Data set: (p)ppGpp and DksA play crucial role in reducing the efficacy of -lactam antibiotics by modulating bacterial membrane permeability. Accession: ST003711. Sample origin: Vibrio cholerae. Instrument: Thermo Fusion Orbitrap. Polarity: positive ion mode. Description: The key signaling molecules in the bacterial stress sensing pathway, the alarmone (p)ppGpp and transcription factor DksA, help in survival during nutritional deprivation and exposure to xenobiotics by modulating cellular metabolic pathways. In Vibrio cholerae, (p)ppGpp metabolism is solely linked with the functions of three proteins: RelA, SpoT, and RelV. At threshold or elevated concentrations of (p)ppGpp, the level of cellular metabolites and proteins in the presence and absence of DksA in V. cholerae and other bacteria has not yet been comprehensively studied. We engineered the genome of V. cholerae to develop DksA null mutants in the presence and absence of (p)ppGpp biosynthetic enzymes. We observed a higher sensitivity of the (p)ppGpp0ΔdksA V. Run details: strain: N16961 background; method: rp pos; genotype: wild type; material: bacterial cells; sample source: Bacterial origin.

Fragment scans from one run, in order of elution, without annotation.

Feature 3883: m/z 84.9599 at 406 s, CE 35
peak(50.456, 77) peak(51.799, 85) peak(61.304, 78) peak(61.743, 100) peak(68.179, 82) peak(71.463, 91)

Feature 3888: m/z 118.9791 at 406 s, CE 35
peak(68.983, 50) peak(69.889, 47) peak(72.045, 78) peak(72.081, 100) peak(91.055, 58) peak(105.004, 59)

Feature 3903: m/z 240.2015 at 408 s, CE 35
peak(66.969, 41) peak(125.943, 37) peak(126.062, 39) peak(173.818, 36) peak(181.940, 37) peak(240.203, 100)

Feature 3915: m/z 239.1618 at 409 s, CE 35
peak(57.070, 16) peak(70.947, 13) peak(72.925, 16) peak(73.047, 19) peak(89.060, 22) peak(239.163, 100)

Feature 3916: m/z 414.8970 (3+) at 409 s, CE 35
peak(70.065, 52) peak(84.081, 23) peak(86.097, 83) peak(104.053, 89) peak(116.071, 63) peak(172.116, 49) peak(217.138, 100) peak(231.098, 36) peak(316.901, 23) peak(399.672, 25) peak(499.782, 73) peak(500.284, 69) peak(556.325, 27) peak(556.827, 34)

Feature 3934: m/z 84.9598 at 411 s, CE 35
peak(56.965, 100) peak(57.842, 47) peak(63.341, 52) peak(73.980, 54)

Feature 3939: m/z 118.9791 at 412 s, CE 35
peak(69.070, 51) peak(72.045, 100) peak(72.081, 94) peak(91.055, 69) peak(107.102, 57)

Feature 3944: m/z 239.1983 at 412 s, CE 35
peak(63.972, 7) peak(68.997, 7) peak(73.047, 9) peak(81.070, 11) peak(172.168, 7) peak(239.199, 100)

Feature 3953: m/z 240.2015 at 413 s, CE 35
peak(52.405, 35) peak(61.322, 42) peak(61.729, 43) peak(63.306, 40) peak(89.320, 45) peak(101.190, 42) peak(120.316, 41) peak(124.663, 38) peak(138.144, 41) peak(142.105, 49) peak(211.537, 38) peak(227.563, 43) peak(240.203, 100)

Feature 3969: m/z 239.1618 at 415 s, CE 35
peak(63.977, 15) peak(73.047, 44) peak(113.048, 15) peak(239.163, 100)

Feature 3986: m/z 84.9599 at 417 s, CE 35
peak(54.562, 61) peak(56.965, 100) peak(57.070, 52) peak(66.630, 63)

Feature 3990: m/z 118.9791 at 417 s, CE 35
peak(50.934, 37) peak(56.943, 40) peak(59.013, 36) peak(59.049, 38) peak(72.045, 100) peak(72.081, 96) peak(86.993, 55) peak(91.055, 60)

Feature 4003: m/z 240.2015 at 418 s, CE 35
peak(55.036, 29) peak(66.950, 33) peak(80.948, 32) peak(131.087, 32) peak(153.885, 28) peak(182.884, 29) peak(200.249, 29) peak(240.202, 100)

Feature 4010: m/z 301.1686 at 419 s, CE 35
peak(57.070, 30) peak(59.922, 30) peak(72.031, 23) peak(84.960, 100) peak(91.957, 25) peak(96.086, 23) peak(98.924, 25) peak(149.979, 31) peak(149.998, 40) peak(159.039, 27) peak(170.906, 24) peak(192.000, 26) peak(224.026, 27) peak(301.170, 78)

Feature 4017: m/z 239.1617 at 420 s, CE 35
peak(59.042, 18) peak(69.070, 20) peak(73.047, 18) peak(77.947, 15) peak(78.871, 15) peak(119.086, 16) peak(125.016, 22) peak(126.019, 23) peak(137.109, 16) peak(139.113, 14) peak(173.223, 20) peak(239.162, 100)

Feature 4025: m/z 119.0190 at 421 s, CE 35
peak(57.931, 47) peak(62.460, 52) peak(64.399, 50) peak(73.628, 48) peak(89.578, 47) peak(91.055, 100) peak(105.003, 55)

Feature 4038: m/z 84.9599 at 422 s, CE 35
peak(56.965, 100) peak(67.055, 97) peak(74.034, 72)

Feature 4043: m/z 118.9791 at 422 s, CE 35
peak(63.008, 57) peak(69.070, 64) peak(72.045, 100) peak(91.055, 75) peak(100.913, 38)

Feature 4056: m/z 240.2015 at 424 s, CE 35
peak(63.971, 25) peak(82.909, 28) peak(127.013, 100) peak(181.061, 31) peak(182.208, 26) peak(231.771, 38) peak(240.203, 64)

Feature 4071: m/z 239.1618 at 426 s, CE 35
peak(70.935, 20) peak(89.060, 19) peak(126.971, 19) peak(239.162, 100)

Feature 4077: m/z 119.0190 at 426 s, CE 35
peak(53.079, 35) peak(55.963, 35) peak(59.049, 51) peak(69.070, 56) peak(72.081, 44) peak(91.055, 100) peak(108.911, 37)

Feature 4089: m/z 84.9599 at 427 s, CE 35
peak(56.770, 96) peak(63.412, 97) peak(67.017, 81) peak(67.704, 100) peak(77.861, 90)

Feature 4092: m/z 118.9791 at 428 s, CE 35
peak(63.008, 78) peak(69.070, 59) peak(72.045, 100) peak(72.081, 60) peak(87.998, 61)

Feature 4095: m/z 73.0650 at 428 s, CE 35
peak(55.055, 100) peak(73.065, 45)

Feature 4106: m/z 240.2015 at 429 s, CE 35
peak(55.029, 35) peak(142.856, 37) peak(147.923, 35) peak(170.085, 42) peak(213.993, 40) peak(240.202, 100)

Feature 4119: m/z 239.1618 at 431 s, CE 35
peak(73.047, 26) peak(88.872, 17) peak(94.024, 18) peak(123.105, 16) peak(196.022, 16) peak(239.163, 100)

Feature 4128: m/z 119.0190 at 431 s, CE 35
peak(52.054, 36) peak(59.049, 34) peak(61.995, 34) peak(69.070, 36) peak(72.081, 48) peak(88.981, 35) peak(91.055, 100)

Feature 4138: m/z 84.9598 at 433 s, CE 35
peak(56.965, 100) peak(62.554, 80) peak(71.384, 72) peak(78.343, 70) peak(80.650, 85)

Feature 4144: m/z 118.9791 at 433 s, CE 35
peak(69.070, 72) peak(72.045, 100) peak(72.081, 82) peak(76.914, 45) peak(86.993, 46) peak(87.081, 61) peak(91.055, 95)

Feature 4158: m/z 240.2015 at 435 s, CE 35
peak(53.740, 40) peak(61.442, 40) peak(68.660, 36) peak(74.938, 38) peak(115.293, 36) peak(126.737, 37) peak(130.715, 33) peak(139.311, 34) peak(173.549, 60) peak(240.203, 100)

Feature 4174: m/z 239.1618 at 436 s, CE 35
peak(63.051, 16) peak(73.047, 17) peak(83.978, 15) peak(105.075, 15) peak(155.983, 18) peak(168.944, 17) peak(184.950, 15) peak(193.123, 15) peak(214.957, 15) peak(239.163, 100)

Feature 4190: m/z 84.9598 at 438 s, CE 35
peak(54.396, 86) peak(54.602, 97) peak(56.965, 98) peak(60.332, 87) peak(68.754, 100) peak(76.127, 92)

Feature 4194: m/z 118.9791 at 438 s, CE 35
peak(63.008, 32) peak(72.045, 41) peak(72.081, 44) peak(91.055, 100) peak(105.004, 36)

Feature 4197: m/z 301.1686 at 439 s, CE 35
peak(56.965, 25) peak(80.095, 23) peak(80.948, 33) peak(84.960, 68) peak(121.990, 22) peak(149.977, 26) peak(149.996, 33) peak(150.015, 27) peak(231.124, 28) peak(233.144, 28) peak(252.968, 22) peak(262.766, 23) peak(301.170, 100)

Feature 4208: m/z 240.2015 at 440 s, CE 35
peak(106.126, 50) peak(162.091, 47) peak(196.931, 54) peak(240.202, 100)

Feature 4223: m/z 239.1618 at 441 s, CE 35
peak(57.911, 15) peak(82.953, 15) peak(105.981, 14) peak(110.920, 14) peak(188.082, 13) peak(239.163, 100)

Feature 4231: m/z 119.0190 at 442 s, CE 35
peak(53.274, 56) peak(55.126, 64) peak(59.450, 87) peak(69.070, 100) peak(91.055, 71) peak(101.234, 58) peak(113.391, 61)

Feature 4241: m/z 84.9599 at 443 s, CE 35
peak(52.416, 79) peak(57.827, 100) peak(66.677, 83) peak(67.781, 83) peak(70.543, 74) peak(75.938, 75) peak(79.477, 76)

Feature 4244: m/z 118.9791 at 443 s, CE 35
peak(63.008, 68) peak(68.983, 59) peak(69.070, 66) peak(70.020, 53) peak(72.045, 79) peak(72.081, 77) peak(91.055, 100) peak(91.904, 53) peak(113.069, 48)

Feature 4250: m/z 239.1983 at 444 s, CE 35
peak(60.998, 7) peak(114.854, 7) peak(116.839, 7) peak(239.199, 100)

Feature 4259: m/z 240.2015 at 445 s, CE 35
peak(78.085, 78) peak(103.022, 90) peak(105.100, 78) peak(109.890, 92) peak(110.129, 76) peak(154.112, 76) peak(165.056, 79) peak(174.968, 82) peak(201.008, 79) peak(240.202, 100)

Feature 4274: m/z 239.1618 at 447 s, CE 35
peak(73.047, 23) peak(80.948, 18) peak(226.028, 16) peak(239.163, 100)

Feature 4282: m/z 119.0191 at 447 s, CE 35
peak(63.008, 67) peak(69.070, 85) peak(72.045, 96) peak(77.939, 71) peak(87.081, 86) peak(91.055, 100)

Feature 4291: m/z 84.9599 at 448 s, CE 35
peak(54.521, 100) peak(55.744, 90) peak(57.344, 85) peak(61.187, 81) peak(61.355, 89) peak(63.841, 84) peak(81.455, 97)

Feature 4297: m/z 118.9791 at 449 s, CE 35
peak(69.070, 99) peak(72.045, 61) peak(72.081, 79) peak(87.081, 58) peak(91.055, 100)

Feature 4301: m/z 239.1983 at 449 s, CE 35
peak(54.028, 7) peak(57.999, 7) peak(65.026, 6) peak(68.962, 7) peak(71.085, 6) peak(81.070, 10) peak(104.077, 7) peak(239.199, 100)

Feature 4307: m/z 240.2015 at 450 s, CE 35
peak(59.263, 31) peak(63.323, 25) peak(63.870, 25) peak(72.383, 28) peak(99.204, 27) peak(115.415, 26) peak(116.462, 27) peak(122.802, 25) peak(173.536, 100) peak(240.203, 71)

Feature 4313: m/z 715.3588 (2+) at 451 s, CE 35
peak(71.712, 15) peak(72.081, 26) peak(73.291, 14) peak(138.338, 15) peak(141.435, 15) peak(166.249, 14) peak(183.394, 14) peak(274.189, 16) peak(321.747, 15) peak(444.295, 32) peak(537.805, 16) peak(715.363, 100) peak(843.171, 17) peak(867.039, 15)

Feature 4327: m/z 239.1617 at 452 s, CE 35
peak(57.914, 14) peak(81.936, 15) peak(91.073, 15) peak(239.163, 100)

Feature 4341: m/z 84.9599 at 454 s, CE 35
peak(53.558, 91) peak(63.506, 79) peak(77.359, 79) peak(78.651, 100) peak(79.080, 90)

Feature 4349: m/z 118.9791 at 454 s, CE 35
peak(54.956, 40) peak(59.050, 38) peak(69.070, 67) peak(70.995, 39) peak(72.045, 62) peak(72.081, 100) peak(87.081, 71)

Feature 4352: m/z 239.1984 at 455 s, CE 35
peak(50.987, 6) peak(77.927, 6) peak(88.058, 6) peak(103.037, 5) peak(107.057, 6) peak(109.102, 8) peak(138.827, 6) peak(239.199, 100)

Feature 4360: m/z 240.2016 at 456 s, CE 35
peak(60.007, 79) peak(77.079, 64) peak(146.989, 65) peak(232.738, 77) peak(240.203, 100)

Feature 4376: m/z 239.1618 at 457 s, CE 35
peak(57.070, 15) peak(73.047, 16) peak(81.071, 21) peak(91.055, 24) peak(107.951, 13) peak(187.193, 15) peak(239.163, 100)

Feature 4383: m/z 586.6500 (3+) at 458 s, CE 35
peak(86.097, 100) peak(116.071, 21) peak(129.103, 22) peak(142.123, 17) peak(187.145, 16) peak(203.104, 25) peak(215.140, 28) peak(231.099, 14) peak(509.272, 18) peak(574.647, 28) peak(574.980, 38) peak(580.647, 14) peak(772.409, 38) peak(772.911, 32)

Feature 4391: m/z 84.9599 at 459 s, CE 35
peak(52.524, 92) peak(56.965, 94) peak(69.062, 97) peak(73.746, 100)

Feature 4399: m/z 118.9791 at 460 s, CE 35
peak(61.059, 39) peak(62.063, 38) peak(69.070, 64) peak(70.970, 38) peak(72.045, 65) peak(72.081, 100) peak(76.995, 45) peak(87.081, 71) peak(91.055, 66)

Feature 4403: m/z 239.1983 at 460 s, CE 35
peak(73.084, 4) peak(75.062, 5) peak(112.889, 6) peak(239.199, 100)

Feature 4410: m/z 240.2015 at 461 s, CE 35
peak(52.858, 61) peak(66.449, 56) peak(68.237, 56) peak(74.244, 68) peak(78.174, 54) peak(85.912, 71) peak(96.500, 55) peak(107.184, 61) peak(108.554, 70) peak(120.673, 72) peak(126.055, 54) peak(145.433, 58) peak(204.586, 71) peak(240.203, 100)

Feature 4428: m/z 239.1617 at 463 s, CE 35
peak(53.953, 13) peak(63.883, 13) peak(91.915, 12) peak(95.086, 18) peak(142.005, 14) peak(221.782, 15) peak(239.163, 100)

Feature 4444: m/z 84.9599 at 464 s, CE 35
peak(52.262, 83) peak(59.122, 91) peak(60.656, 85) peak(63.036, 85) peak(65.348, 96) peak(70.784, 100) peak(76.291, 91) peak(79.337, 89) peak(79.404, 89)

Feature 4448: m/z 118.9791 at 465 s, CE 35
peak(59.986, 52) peak(72.045, 51) peak(78.007, 47) peak(87.081, 66) peak(91.055, 100) peak(107.076, 53)

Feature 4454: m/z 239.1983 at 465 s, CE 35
peak(66.397, 5) peak(73.141, 6) peak(73.773, 5) peak(83.011, 5) peak(84.250, 5) peak(150.763, 5) peak(171.584, 6) peak(173.547, 21) peak(192.412, 6) peak(239.199, 100)

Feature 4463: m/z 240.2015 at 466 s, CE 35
peak(89.946, 49) peak(124.951, 67) peak(180.922, 58) peak(213.157, 57) peak(240.203, 100)

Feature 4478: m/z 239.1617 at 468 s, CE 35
peak(51.898, 13) peak(57.070, 18) peak(89.060, 13) peak(171.039, 12) peak(239.163, 100)

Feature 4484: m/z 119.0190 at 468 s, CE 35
peak(63.008, 71) peak(69.070, 100) peak(69.097, 51) peak(72.081, 91) peak(74.989, 57) peak(103.865, 57) peak(103.872, 57)

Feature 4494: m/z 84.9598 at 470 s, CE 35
peak(55.577, 88) peak(56.965, 95) peak(61.782, 76) peak(68.014, 87) peak(71.271, 100) peak(72.087, 88)

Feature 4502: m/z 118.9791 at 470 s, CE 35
peak(63.008, 89) peak(69.070, 94) peak(71.905, 65) peak(72.081, 100) peak(91.055, 74)

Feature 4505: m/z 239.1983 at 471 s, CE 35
peak(53.945, 5) peak(60.906, 6) peak(138.027, 12) peak(239.199, 100)

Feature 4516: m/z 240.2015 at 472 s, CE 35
peak(53.430, 48) peak(54.501, 53) peak(54.707, 49) peak(80.138, 45) peak(80.200, 44) peak(94.928, 48) peak(110.131, 43) peak(149.277, 49) peak(240.203, 100)

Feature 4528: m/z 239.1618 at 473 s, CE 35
peak(89.060, 21) peak(163.053, 15) peak(169.999, 15) peak(179.943, 16) peak(188.958, 15) peak(208.236, 16) peak(225.061, 17) peak(239.163, 100)

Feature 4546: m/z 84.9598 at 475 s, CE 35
peak(50.141, 83) peak(50.469, 74) peak(50.896, 84) peak(51.295, 96) peak(53.504, 80) peak(54.310, 84) peak(57.680, 90) peak(67.095, 97) peak(70.516, 100) peak(72.222, 89)

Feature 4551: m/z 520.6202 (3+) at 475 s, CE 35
peak(86.097, 100) peak(143.118, 11) peak(215.140, 24) peak(243.135, 41) peak(299.062, 13) peak(300.063, 14) peak(301.061, 11) peak(394.737, 11) peak(520.624, 19) peak(593.846, 21) peak(659.368, 71) peak(659.868, 41) peak(660.369, 15) peak(723.890, 13)

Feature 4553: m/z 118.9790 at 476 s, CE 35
peak(69.070, 100) peak(71.098, 47) peak(72.045, 61) peak(72.081, 72) peak(87.081, 96) peak(109.131, 44)

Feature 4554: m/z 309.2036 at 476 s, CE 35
peak(67.968, 9) peak(103.861, 10) peak(149.999, 12) peak(282.883, 11) peak(309.205, 100)

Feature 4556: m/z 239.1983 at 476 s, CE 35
peak(51.959, 5) peak(61.911, 6) peak(79.055, 6) peak(81.070, 7) peak(89.060, 5) peak(95.086, 5) peak(119.086, 6) peak(123.920, 5) peak(223.845, 5) peak(239.199, 100)

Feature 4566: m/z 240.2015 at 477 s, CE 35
peak(90.049, 52) peak(145.058, 49) peak(227.880, 52) peak(240.203, 100)

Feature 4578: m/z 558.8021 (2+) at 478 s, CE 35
peak(70.065, 8) peak(86.097, 100) peak(143.118, 7) peak(147.113, 8) peak(173.557, 7) peak(215.140, 40) peak(243.135, 60) peak(248.162, 11) peak(345.215, 34) peak(460.241, 10) peak(558.805, 16) peak(573.327, 10) peak(743.435, 12) peak(874.472, 13)

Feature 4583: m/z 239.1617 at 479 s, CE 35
peak(57.070, 17) peak(64.047, 14) peak(66.070, 13) peak(79.055, 12) peak(86.940, 14) peak(191.215, 14) peak(239.163, 100)

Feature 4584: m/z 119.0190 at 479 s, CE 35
peak(55.055, 42) peak(69.070, 100) peak(87.081, 49) peak(91.055, 40)

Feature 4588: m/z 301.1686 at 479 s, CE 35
peak(56.965, 33) peak(65.974, 30) peak(80.948, 31) peak(83.990, 30) peak(84.960, 86) peak(93.122, 32) peak(113.060, 33) peak(147.004, 32) peak(149.964, 37) peak(149.973, 33) peak(149.982, 55) peak(301.170, 100)

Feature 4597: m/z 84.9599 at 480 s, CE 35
peak(55.365, 100) peak(71.864, 93) peak(73.250, 92)

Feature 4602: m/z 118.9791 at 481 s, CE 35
peak(61.007, 53) peak(68.983, 64) peak(69.070, 83) peak(72.045, 100) peak(72.081, 86) peak(91.055, 90) peak(98.995, 54) peak(115.098, 59)

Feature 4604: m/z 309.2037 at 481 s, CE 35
peak(58.987, 8) peak(59.050, 10) peak(61.005, 8) peak(103.015, 7) peak(111.925, 8) peak(202.758, 9) peak(203.158, 8) peak(203.178, 9) peak(255.320, 10) peak(285.243, 8) peak(298.372, 8) peak(309.205, 100)

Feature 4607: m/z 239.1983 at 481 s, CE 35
peak(57.037, 7) peak(119.086, 5) peak(135.081, 6) peak(145.141, 6) peak(151.969, 6) peak(160.120, 6) peak(239.199, 100)

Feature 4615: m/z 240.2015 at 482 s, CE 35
peak(55.973, 59) peak(97.098, 63) peak(106.103, 73) peak(124.981, 57) peak(146.107, 62) peak(183.101, 68) peak(205.848, 66) peak(240.203, 100)

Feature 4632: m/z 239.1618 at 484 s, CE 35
peak(80.948, 20) peak(82.077, 15) peak(104.889, 16) peak(105.078, 16) peak(152.148, 16) peak(239.163, 100)

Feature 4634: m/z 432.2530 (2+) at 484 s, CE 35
peak(52.378, 11) peak(56.766, 11) peak(70.066, 99) peak(73.254, 12) peak(110.072, 36) peak(135.967, 12) peak(156.086, 11) peak(178.312, 11) peak(229.156, 100) peak(239.116, 18) peak(402.793, 13) peak(439.232, 16) peak(635.354, 26) peak(712.382, 11)

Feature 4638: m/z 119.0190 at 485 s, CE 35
peak(61.953, 71) peak(69.070, 89) peak(72.081, 98) peak(87.081, 100) peak(91.026, 72)

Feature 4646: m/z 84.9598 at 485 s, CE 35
peak(53.776, 100) peak(55.029, 92) peak(55.098, 77) peak(56.965, 94) peak(58.858, 83) peak(61.194, 75) peak(67.294, 79) peak(69.816, 75)

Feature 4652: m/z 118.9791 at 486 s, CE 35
peak(53.973, 48) peak(69.070, 100) peak(72.045, 82) peak(72.081, 92) peak(87.081, 87) peak(91.055, 72) peak(117.100, 54)
